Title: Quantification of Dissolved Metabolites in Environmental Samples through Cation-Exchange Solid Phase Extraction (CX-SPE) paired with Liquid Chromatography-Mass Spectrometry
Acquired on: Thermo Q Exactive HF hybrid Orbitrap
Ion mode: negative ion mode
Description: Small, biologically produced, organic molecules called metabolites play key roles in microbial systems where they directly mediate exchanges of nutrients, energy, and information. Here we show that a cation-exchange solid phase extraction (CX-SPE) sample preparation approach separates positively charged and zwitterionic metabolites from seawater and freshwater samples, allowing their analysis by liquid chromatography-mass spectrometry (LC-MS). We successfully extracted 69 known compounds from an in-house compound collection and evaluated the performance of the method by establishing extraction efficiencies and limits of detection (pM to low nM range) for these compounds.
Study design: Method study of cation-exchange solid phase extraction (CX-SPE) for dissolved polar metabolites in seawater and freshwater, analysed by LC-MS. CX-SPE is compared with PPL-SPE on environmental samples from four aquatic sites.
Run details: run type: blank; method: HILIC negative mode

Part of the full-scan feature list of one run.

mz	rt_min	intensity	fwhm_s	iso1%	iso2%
329.125	9.12	6.2e4	22	-	-
189.041	9.12	3.6e4	19	-	-
241.085	9.13	3.7e4	6	-	-
125.899	9.13	3.5e4	7	-	-
61.001	9.15	2.3e5	11	-	-
290.907	9.15	6.2e4	3	-	-
284.115	9.15	5.5e4	13	-	-
268.902	9.16	1.2e5	6	-	-
167.053	9.16	1.0e5	8	-	-
211.912	9.16	1.0e5	5	-	-
364.890	9.16	9.8e4	6	-	-
366.887	9.16	6.6e4	6	-	-
109.051	9.16	5.8e4	8	-	-
94.931	9.16	5.6e4	6	-	-
212.236	9.16	5.4e4	6	-	-
270.899	9.16	4.8e4	6	-	-
176.057	9.16	3.5e4	14	-	-
95.028	9.18	4.5e4	4	-	-
222.114	9.20	2.3e5	8	-	-
141.000	9.20	1.3e5	30	-	-
119.049	9.21	1.0e5	11	-	-
124.001	9.21	3.6e4	14	-	-
252.101	9.21	3.6e4	7	-	-
61.003	9.24	6.1e4	13	-	-
355.099	9.27	8.8e4	41	-	-
167.053	9.29	1.2e5	19	-	-
288.059	9.29	5.3e4	56	-	-
95.984	9.32	4.5e4	18	-	-
205.073	9.32	3.5e4	7	-	-
122.035	9.34	2.9e5	14	-	-
192.103	9.34	4.8e4	13	-	-
135.044	9.35	7.4e4	14	-	-
113.060	9.35	3.9e4	8	-	-
114.935	9.37	1.8e5	52	-	-
179.034	9.37	1.6e5	15	-	-
101.023	9.37	8.2e4	6	-	-
61.017	9.38	1.7e5	10	-	-
212.017	9.38	5.7e4	28	-	-
96.969	9.40	2.9e5	4	-	-
121.040	9.40	2.8e5	7	-	-
116.024	9.40	2.8e5	5	-	-
174.078	9.40	2.7e5	5	-	-
108.056	9.40	2.7e5	9	-	-
119.024	9.40	2.7e5	7	-	-
201.078	9.40	2.7e5	4	-	-
190.073	9.40	2.6e5	4	-	-
183.067	9.40	2.6e5	5	-	-
210.078	9.40	2.5e5	7	-	-
133.040	9.40	2.5e5	7	-	-
111.019	9.40	2.3e5	4	-	-
134.071	9.40	2.3e5	4	-	-
174.067	9.40	2.2e5	4	-	-
249.970	9.40	2.2e5	5	-	-
228.089	9.40	2.2e5	4	-	-
158.046	9.40	2.1e5	5	-	-
193.073	9.40	2.1e5	5	-	-
178.062	9.40	2.1e5	4	-	-
113.035	9.40	2.0e5	7	-	-
84.019	9.40	2.0e5	6	-	-
162.078	9.40	2.0e5	4	-	-
161.083	9.40	2.0e5	4	-	-
191.093	9.40	2.0e5	7	-	-
377.143	9.40	2.0e5	53	20	-
79.956	9.40	1.9e5	70	-	-
237.089	9.40	1.9e5	5	-	-
203.093	9.40	1.9e5	4	-	-
239.105	9.40	1.9e5	5	-	-
255.100	9.40	1.9e5	6	-	-
135.056	9.40	1.9e5	4	-	-
104.024	9.40	1.8e5	6	-	-
146.035	9.40	1.8e5	7	-	-
201.089	9.40	1.8e5	5	-	-
164.046	9.40	1.8e5	5	-	-
94.040	9.40	1.8e5	6	-	-
250.037	9.40	1.8e5	59	-	-
204.089	9.40	1.7e5	7	-	-
230.105	9.40	1.7e5	5	-	-
158.072	9.40	1.7e5	4	-	-
211.074	9.40	1.7e5	5	-	-
199.073	9.40	1.7e5	5	-	-
140.918	9.40	1.7e5	5	-	-
346.872	9.40	1.7e5	4	-	-
152.046	9.40	1.7e5	12	-	-
164.082	9.40	1.6e5	5	-	-
224.094	9.40	1.6e5	5	-	-
200.058	9.40	1.6e5	4	-	-
156.056	9.40	1.6e5	7	-	-
227.105	9.40	1.6e5	6	-	-
191.057	9.40	1.5e5	5	-	-
92.927	9.40	1.5e5	4	-	-
243.100	9.40	1.5e5	7	-	-
264.101	9.40	1.5e5	4	-	-
217.073	9.40	1.5e5	4	-	-
188.057	9.40	1.5e5	6	-	-
140.046	9.40	1.4e5	6	-	-
155.036	9.40	1.4e5	6	-	-
229.084	9.40	1.4e5	6	-	-
142.040	9.40	1.4e5	5	-	-
120.019	9.40	1.4e5	4	-	-
188.094	9.40	1.3e5	9	-	-
